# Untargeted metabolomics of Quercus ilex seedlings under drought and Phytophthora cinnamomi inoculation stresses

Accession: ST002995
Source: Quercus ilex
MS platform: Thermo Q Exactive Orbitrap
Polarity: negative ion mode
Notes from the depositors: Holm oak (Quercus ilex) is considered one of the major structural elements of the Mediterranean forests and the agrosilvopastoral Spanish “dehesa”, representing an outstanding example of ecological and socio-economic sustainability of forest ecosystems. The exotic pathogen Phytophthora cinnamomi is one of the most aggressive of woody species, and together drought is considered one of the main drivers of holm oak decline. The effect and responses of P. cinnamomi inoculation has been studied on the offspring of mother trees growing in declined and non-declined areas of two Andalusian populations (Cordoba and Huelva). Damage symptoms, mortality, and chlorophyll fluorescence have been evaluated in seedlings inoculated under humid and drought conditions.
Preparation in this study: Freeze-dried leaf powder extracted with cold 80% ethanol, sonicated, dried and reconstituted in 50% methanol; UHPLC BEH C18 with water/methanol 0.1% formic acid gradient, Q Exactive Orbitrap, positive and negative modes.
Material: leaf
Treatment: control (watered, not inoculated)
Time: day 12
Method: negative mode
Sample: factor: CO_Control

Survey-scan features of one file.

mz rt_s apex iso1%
537.1799 393 1.0e6 21
661.2869 393 7.9e5 31
469.1931 393 1.8e6 21
347.1709 393 1.8e6 18
813.2971 393 8.1e5 -
130.9440 394 4.8e6 -
512.2034 394 2.8e6 29
543.2078 394 2.4e6 28
249.0800 394 1.4e6 -
489.0676 394 1.3e6 33
487.1818 394 1.1e6 -
407.1714 394 8.0e5 22
493.2291 394 7.0e6 26
603.2433 394 2.0e6 34
637.2163 394 9.9e5 42
585.2350 394 8.2e5 -
571.2392 394 5.7e6 30
561.2165 394 2.2e6 24
387.1448 395 4.4e6 25
435.2235 395 3.9e6 22
501.1381 395 2.4e6 -
503.2116 395 2.4e6 25
505.2637 395 2.1e6 32
433.1501 395 1.1e6 26
539.2130 395 1.0e6 26
421.2807 395 8.0e6 24
489.2681 395 4.8e6 26
547.2394 395 3.8e6 30
565.2498 395 3.6e6 29
541.2437 395 1.7e6 22
537.2555 395 9.7e5 25
601.2500 395 3.0e6 32
112.9818 395 2.8e6 -
485.1665 395 1.3e6 24
507.2264 395 9.3e5 33
407.1924 395 9.1e5 -
483.1507 395 7.8e5 -
449.2029 396 3.9e6 22
535.2392 396 2.1e6 28
557.2235 396 1.9e6 32
